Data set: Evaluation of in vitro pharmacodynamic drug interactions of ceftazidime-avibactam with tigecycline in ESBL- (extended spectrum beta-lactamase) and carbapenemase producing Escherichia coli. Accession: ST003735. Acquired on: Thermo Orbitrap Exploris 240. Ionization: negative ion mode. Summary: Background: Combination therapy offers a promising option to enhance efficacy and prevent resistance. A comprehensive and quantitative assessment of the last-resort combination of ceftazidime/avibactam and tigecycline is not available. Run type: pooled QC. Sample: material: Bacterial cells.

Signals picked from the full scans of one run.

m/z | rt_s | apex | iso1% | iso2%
423.385 | 42 | 5.6e5 | - | -
381.248 | 42 | 5.5e5 | - | -
317.140 | 42 | 5.2e5 | - | -
406.235 | 42 | 5.1e5 | - | -
437.241 | 42 | 4.8e5 | - | -
320.162 | 42 | 4.7e5 | - | -
379.359 | 42 | 4.6e5 | - | -
415.307 | 42 | 4.4e5 | - | -
347.227 | 42 | 3.7e5 | - | -
443.375 | 42 | 3.6e5 | - | -
619.640 | 42 | 3.6e5 | 53 | -
408.206 | 42 | 3.5e5 | - | -
386.328 | 42 | 3.3e5 | - | -
401.364 | 42 | 3.1e5 | - | -
341.180 | 42 | 3.0e5 | - | -
357.302 | 42 | 3.0e5 | - | -
429.359 | 42 | 2.9e5 | - | -
262.181 | 42 | 2.4e5 | - | -
385.333 | 42 | 2.4e5 | - | -
387.313 | 42 | 2.4e5 | - | -
327.164 | 42 | 2.1e5 | - | -
404.220 | 42 | 2.1e5 | - | -
429.323 | 42 | 2.0e5 | - | -
427.344 | 42 | 1.9e5 | - | -
459.370 | 42 | 1.9e5 | - | -
529.317 | 42 | 1.9e5 | - | -
527.338 | 42 | 1.9e5 | - | -
527.302 | 42 | 1.9e5 | - | -
441.359 | 42 | 1.8e5 | - | -
395.263 | 42 | 1.8e5 | - | -
400.344 | 42 | 1.7e5 | - | -
439.380 | 42 | 1.6e5 | - | -
445.354 | 42 | 1.6e5 | - | -
531.333 | 42 | 1.5e5 | - | -
501.453 | 42 | 1.4e5 | - | -
321.211 | 43 | 1.3e6 | - | -
389.292 | 43 | 7.3e5 | - | -
301.166 | 43 | 6.2e5 | - | -
714.452 | 43 | 6.2e5 | 66 | -
408.215 | 43 | 4.7e5 | - | -
401.328 | 43 | 4.5e5 | - | -
428.339 | 43 | 3.9e5 | - | -
387.276 | 43 | 3.8e5 | - | -
85.030 | 43 | 3.2e5 | - | -
375.312 | 43 | 3.2e5 | - | -
437.437 | 43 | 2.9e5 | - | -
375.276 | 43 | 2.9e5 | - | -
370.297 | 43 | 2.8e5 | - | -
343.322 | 43 | 2.7e5 | - | -
714.578 | 43 | 2.4e5 | - | -
399.312 | 43 | 2.4e5 | - | -
357.265 | 43 | 2.3e5 | - | -
661.687 | 43 | 2.3e5 | - | -
219.176 | 43 | 2.2e5 | - | -
399.349 | 43 | 2.1e5 | - | -
343.286 | 43 | 2.0e5 | - | -
337.206 | 44 | 2.2e6 | 17 | -
221.155 | 44 | 1.8e6 | 13 | -
425.258 | 44 | 6.7e5 | - | -
361.188 | 44 | 4.7e5 | - | -
298.166 | 44 | 4.5e5 | - | -
281.212 | 44 | 4.2e5 | - | -
435.315 | 44 | 3.6e5 | - | -
359.281 | 44 | 3.3e5 | - | -
295.166 | 44 | 3.2e5 | - | -
403.343 | 44 | 2.3e5 | - | -
403.307 | 44 | 2.3e5 | - | -
209.155 | 44 | 1.9e5 | - | -
383.354 | 44 | 1.6e5 | - | -
223.029 | 44 | 2.2e6 | - | -
658.516 | 44 | 1.7e6 | 27 | -
353.216 | 44 | 1.4e6 | 24 | -
381.232 | 44 | 1.3e6 | 34 | -
700.436 | 44 | 1.2e6 | 41 | -
309.280 | 44 | 1.2e6 | 24 | -
255.222 | 44 | 8.4e5 | - | -
403.236 | 44 | 8.1e5 | - | -
239.165 | 44 | 7.3e5 | - | -
402.232 | 44 | 6.9e5 | - | -
686.421 | 44 | 6.7e5 | - | -
171.832 | 44 | 5.7e5 | - | -
417.251 | 44 | 4.4e5 | - | -
329.270 | 44 | 4.1e5 | - | -
246.150 | 44 | 4.1e5 | - | -
337.275 | 44 | 3.8e5 | - | -
317.270 | 44 | 3.6e5 | - | -
430.264 | 44 | 3.5e5 | - | -
623.598 | 44 | 3.3e5 | - | -
393.269 | 44 | 3.2e5 | - | -
333.265 | 44 | 3.0e5 | - | -
395.354 | 44 | 3.0e5 | - | -
118.904 | 45 | 2.2e6 | - | -
337.312 | 45 | 1.7e6 | 21 | -
379.253 | 45 | 1.5e6 | 22 | -
353.201 | 45 | 1.5e6 | 21 | -
410.222 | 45 | 1.4e6 | - | -
134.895 | 45 | 1.1e6 | - | -
353.307 | 45 | 1.0e6 | - | -
301.217 | 45 | 9.3e5 | - | -
254.140 | 45 | 8.2e5 | - | -
167.144 | 45 | 8.0e5 | - | -
225.150 | 45 | 8.0e5 | - | -
240.059 | 45 | 7.4e5 | - | -
567.536 | 45 | 7.4e5 | 35 | -
656.501 | 45 | 7.3e5 | - | -
411.226 | 45 | 7.2e5 | - | -
377.237 | 45 | 6.5e5 | - | -
403.250 | 45 | 6.3e5 | - | -
640.400 | 45 | 5.8e5 | - | -
381.338 | 45 | 5.6e5 | - | -
489.325 | 45 | 5.1e5 | - | -
70.817 | 45 | 5.0e5 | - | -
322.214 | 45 | 3.3e5 | - | -
183.011 | 45 | 3.0e5 | - | -
595.567 | 45 | 2.8e5 | - | -
285.171 | 45 | 2.8e5 | - | -
327.254 | 45 | 2.8e5 | - | -
454.399 | 45 | 2.1e5 | - | -
430.355 | 45 | 2.1e5 | - | -
295.264 | 46 | 2.1e6 | 26 | -
351.221 | 46 | 1.9e6 | - | -
116.907 | 46 | 1.8e6 | - | -
630.485 | 46 | 1.8e6 | 44 | -
539.505 | 46 | 1.3e6 | 49 | -
191.108 | 46 | 8.1e5 | - | -
63.809 | 46 | 6.6e5 | - | -
136.892 | 46 | 5.8e5 | - | -
628.469 | 46 | 4.9e5 | - | -
345.229 | 46 | 4.2e5 | - | -
412.219 | 46 | 4.0e5 | - | -
403.270 | 46 | 3.3e5 | - | -
469.284 | 46 | 2.8e5 | - | -
224.028 | 46 | 2.8e5 | - | -
341.270 | 46 | 2.6e5 | - | -
511.473 | 46 | 1.2e6 | 29 | -
249.150 | 46 | 1.2e6 | - | -
397.227 | 46 | 7.8e5 | - | -
337.185 | 46 | 5.8e5 | - | -
120.901 | 46 | 5.4e5 | - | -
322.166 | 46 | 5.3e5 | - | -
301.239 | 46 | 5.2e5 | - | -
275.223 | 46 | 4.9e5 | - | -
355.322 | 46 | 4.8e5 | - | -
565.520 | 46 | 4.3e5 | - | -
199.134 | 46 | 4.3e5 | - | -
417.212 | 46 | 3.3e5 | - | -
385.223 | 46 | 3.2e5 | - | -
287.187 | 46 | 3.2e5 | - | -
397.333 | 46 | 3.1e5 | - | -
314.161 | 46 | 3.0e5 | - | -
351.291 | 46 | 2.5e5 | - | -
391.271 | 46 | 2.5e5 | - | -
363.240 | 46 | 2.3e5 | - | -
81.297 | 46 | 2.2e5 | - | -
537.489 | 47 | 7.2e5 | 52 | -
509.458 | 47 | 6.7e5 | - | -
652.436 | 47 | 6.1e5 | - | -
169.087 | 47 | 6.0e5 | - | -
233.082 | 47 | 5.6e5 | - | -
195.078 | 47 | 4.4e5 | - | -
137.025 | 47 | 4.2e5 | - | -
303.233 | 47 | 3.1e5 | - | -
361.224 | 47 | 3.1e5 | - | -
687.424 | 47 | 3.1e5 | - | -
349.206 | 47 | 2.9e5 | - | -
299.202 | 47 | 2.3e5 | - | -
323.169 | 47 | 8.0e5 | - | -
283.155 | 47 | 4.7e5 | - | -
247.170 | 47 | 4.2e5 | - | -
441.253 | 47 | 3.6e5 | - | -
341.306 | 47 | 3.3e5 | - | -
249.186 | 47 | 3.2e5 | - | -
483.442 | 47 | 3.2e5 | - | -
333.229 | 47 | 3.0e5 | - | -
283.137 | 47 | 2.8e5 | - | -
340.294 | 47 | 2.4e5 | - | -
315.218 | 47 | 2.3e5 | - | -
255.179 | 48 | 9.8e5 | - | -
309.153 | 48 | 6.7e5 | - | -
313.275 | 48 | 4.3e5 | - | -
79.956 | 48 | 2.6e5 | - | -
217.181 | 48 | 2.4e5 | - | -
273.207 | 48 | 2.3e5 | - | -
759.517 | 49 | 1.5e6 | 40 | -
255.290 | 49 | 1.1e6 | - | -
211.171 | 49 | 9.5e5 | - | -
731.486 | 49 | 7.4e5 | 54 | -
283.228 | 49 | 6.7e5 | - | -
461.294 | 49 | 5.7e5 | - | -
251.202 | 49 | 5.2e5 | - | -
771.518 | 49 | 5.0e5 | 47 | -
763.512 | 49 | 4.7e5 | - | -
305.179 | 49 | 4.2e5 | - | -
321.174 | 49 | 4.0e5 | - | -
283.111 | 49 | 3.7e5 | - | -
325.275 | 49 | 3.7e5 | - | -
313.239 | 49 | 3.6e5 | - | -
787.549 | 49 | 3.6e5 | - | -
255.160 | 49 | 3.4e5 | - | -
347.208 | 49 | 3.4e5 | - | -
